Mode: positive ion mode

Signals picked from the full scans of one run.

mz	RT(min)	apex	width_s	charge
101.069	8.68	4.1e0	10	-
130.007	8.68	1.0e1	4	-
111.985	8.69	2.9e1	18	-
142.984	8.69	7.1e0	7	-
143.957	8.70	2.2e1	4	-
112.967	8.71	1.6e1	6	-
117.933	8.72	6.1e0	5	-
102.031	8.73	5.1e0	7	-
265.101	8.73	4.1e0	3	-
159.968	8.74	1.8e1	8	-
143.963	8.74	1.3e1	5	-
223.975	8.75	3.0e0	6	-
112.960	8.76	1.9e1	11	-
101.069	8.76	6.1e0	3	-
154.987	8.77	2.1e1	6	-
145.933	8.77	1.9e1	3	-
165.986	8.77	1.4e1	4	-
100.014	8.78	7.9e0	10	-
130.003	8.78	6.1e0	3	-
185.987	8.78	4.1e0	6	-
143.952	8.79	1.1e1	6	-
178.994	8.79	6.1e0	4	-
139.989	8.79	2.9e1	9	-
100.508	8.79	2.7e1	32	-
153.974	8.79	7.1e0	4	-
102.128	8.79	5.6e0	4	-
169.972	8.80	1.8e1	3	-
112.517	8.81	1.0e1	4	-
117.959	8.81	7.0e0	3	-
138.990	8.82	9.1e0	4	-
536.310	8.82	3.0e0	3	-
182.978	8.83	2.1e1	4	-
110.019	8.84	2.7e1	12	-
113.014	8.84	1.4e1	5	-
114.971	8.84	1.1e1	4	-
453.763	8.84	4.1e0	3	-
158.006	8.85	2.1e1	4	-
110.518	8.85	4.1e0	5	-
111.980	8.85	2.0e1	6	-
158.000	8.85	1.1e1	4	-
130.009	8.85	1.0e1	6	-
126.952	8.85	7.1e0	6	-
114.077	8.85	3.0e0	5	-
100.009	8.86	7.1e0	8	-
153.008	8.86	6.1e0	8	-
111.521	8.87	1.9e1	13	-
102.012	8.87	9.5e0	5	-
112.972	8.88	8.8e0	6	-
245.879	8.88	3.0e0	3	-
171.995	8.89	1.9e1	12	-
112.961	8.89	1.2e1	5	-
145.927	8.89	1.2e1	4	-
159.963	8.90	2.2e1	4	1
102.125	8.90	3.0e0	6	-
112.523	8.91	7.1e0	6	-
303.886	8.92	1.4e1	9	-
176.972	8.92	1.0e1	6	-
188.969	8.92	3.0e0	3	-
142.992	8.96	4.9e0	3	-
140.952	9.00	4.4e0	8	-
140.999	9.01	1.2e1	4	-
114.073	9.01	6.1e0	3	-
281.107	9.02	1.4e1	2	-
114.971	9.02	1.1e1	5	-
121.065	9.03	3.2e1	9	-
105.070	9.04	3.9e1	9	-
419.226	9.05	3.3e1	5	-
241.886	9.05	1.8e1	4	-
405.203	9.05	1.2e1	4	-
142.968	9.05	9.1e0	3	-
389.181	9.06	2.2e1	4	-
236.945	9.06	9.1e0	3	-
153.982	9.06	7.5e0	3	-
169.979	9.07	2.5e1	14	-
420.238	9.07	9.1e0	3	-
101.507	9.07	4.1e0	5	-
102.083	9.07	3.0e0	5	-
273.165	9.07	3.0e0	4	-
113.016	9.07	1.1e1	7	-
129.946	9.07	5.1e0	3	-
106.069	9.07	4.1e0	4	-
119.055	9.07	3.0e0	3	-
159.963	9.08	2.0e1	6	-
488.266	9.08	1.0e1	5	-
208.941	9.08	6.1e0	6	-
121.062	9.10	1.8e1	5	-
275.893	9.10	1.1e1	2	-
142.972	9.11	1.0e1	4	-
400.221	9.11	3.0e0	4	-
112.978	9.12	9.1e0	2	-
172.992	9.12	4.1e0	4	-
488.244	9.13	7.1e0	5	-
100.507	9.14	2.4e1	8	-
154.989	9.14	2.3e1	5	-
165.991	9.14	9.1e0	4	-
110.521	9.14	7.1e0	6	-
303.883	9.15	1.4e1	6	-
158.004	9.16	2.2e1	8	-
433.244	9.16	2.1e1	6	1
284.915	9.16	5.1e0	4	-
143.964	9.17	1.8e1	10	-
112.958	9.17	1.3e1	8	-
102.026	9.18	7.1e0	4	-
182.983	9.20	2.2e1	4	-
489.113	9.20	8.1e0	4	-
131.934	9.20	3.0e0	5	-
102.504	9.20	3.0e0	5	-
486.098	9.21	1.4e1	3	-
113.020	9.21	1.0e1	5	-
140.946	9.21	5.1e0	5	-
117.959	9.22	1.2e1	3	-
119.050	9.22	3.0e0	4	-
475.258	9.23	9.5e0	3	-
420.226	9.23	5.1e0	2	-
101.075	9.23	4.1e0	3	-
100.956	9.23	3.0e0	5	-
115.964	9.23	2.4e1	6	-
169.977	9.23	1.8e1	3	-
102.127	9.23	6.1e0	5	-
137.960	9.23	4.1e0	6	-
208.942	9.24	4.1e0	4	-
154.991	9.25	2.5e1	6	-
130.012	9.25	8.2e0	3	-
101.010	9.25	4.1e0	11	-
157.999	9.26	1.7e1	3	-
466.228	9.26	1.5e1	4	-
101.071	9.26	8.1e0	2	-
137.990	9.26	4.1e0	5	-
125.961	9.27	4.1e0	3	-
156.961	9.28	1.0e1	4	-
319.046	9.28	3.0e0	5	-
111.520	9.28	1.7e1	17	-
187.962	9.28	7.1e0	7	-
165.990	9.29	6.1e0	5	-
139.988	9.30	2.8e1	11	-
100.508	9.30	2.7e1	5	-
143.960	9.30	1.8e1	8	-
101.074	9.30	6.1e0	4	-
155.975	9.30	5.1e0	5	-
112.961	9.31	1.4e1	4	-
142.990	9.32	1.4e1	5	-
153.978	9.32	9.5e0	4	-
223.991	9.32	5.1e0	5	-
143.964	9.33	2.2e1	7	-
391.283	9.33	5.1e0	6	-
159.970	9.34	1.6e1	4	-
115.965	9.34	1.3e1	3	-
112.517	9.34	1.0e1	10	-
213.895	9.35	4.1e0	5	-
287.887	9.35	3.0e0	4	-
418.190	9.36	4.1e0	3	-
110.018	9.37	3.4e1	41	-
159.965	9.37	1.3e1	4	-
179.994	9.39	3.0e0	3	-
101.008	9.39	3.0e0	4	-
130.008	9.40	8.4e0	4	-
329.010	9.40	6.1e0	3	-
111.699	9.40	3.0e0	4	-
158.003	9.41	1.6e1	6	-
174.970	9.41	3.0e0	4	-
139.986	9.42	2.3e1	5	-
140.997	9.42	1.1e1	3	-
112.958	9.43	1.5e1	5	-
109.528	9.43	5.1e0	3	-
140.952	9.43	4.1e0	4	-
167.979	9.43	4.1e0	5	-
387.192	9.44	7.1e0	3	-
110.968	9.44	3.0e0	4	-
111.981	9.45	1.8e1	5	-
110.521	9.45	6.1e0	6	-
126.960	9.45	4.2e0	5	-
182.978	9.45	2.1e1	8	-
236.944	9.45	8.3e0	7	-
245.876	9.47	7.1e0	5	-
111.985	9.49	2.6e1	7	-
115.965	9.49	2.3e1	10	-
153.978	9.49	1.2e1	4	-
147.973	9.49	5.1e0	5	-
241.889	9.50	2.2e1	5	-
143.962	9.50	2.2e1	7	-
184.988	9.50	2.4e1	5	-
169.979	9.50	1.6e1	6	-
113.016	9.50	1.6e1	4	-
102.031	9.50	7.1e0	4	-
102.119	9.50	4.1e0	6	-
114.975	9.51	1.5e1	8	-
117.957	9.53	1.5e1	4	-
100.009	9.54	6.1e0	4	-
145.930	9.56	1.3e1	4	-
139.985	9.56	2.4e1	7	-
101.506	9.56	5.1e0	2	-
116.962	9.56	3.0e0	4	-
112.959	9.58	1.8e1	4	-
155.978	9.58	8.6e0	3	-
146.981	9.58	4.1e0	5	-
112.519	9.59	1.0e1	3	-
101.069	9.59	8.1e0	3	-
102.006	9.59	6.1e0	6	-
102.096	9.60	3.0e0	7	-
154.990	9.61	2.0e1	4	-
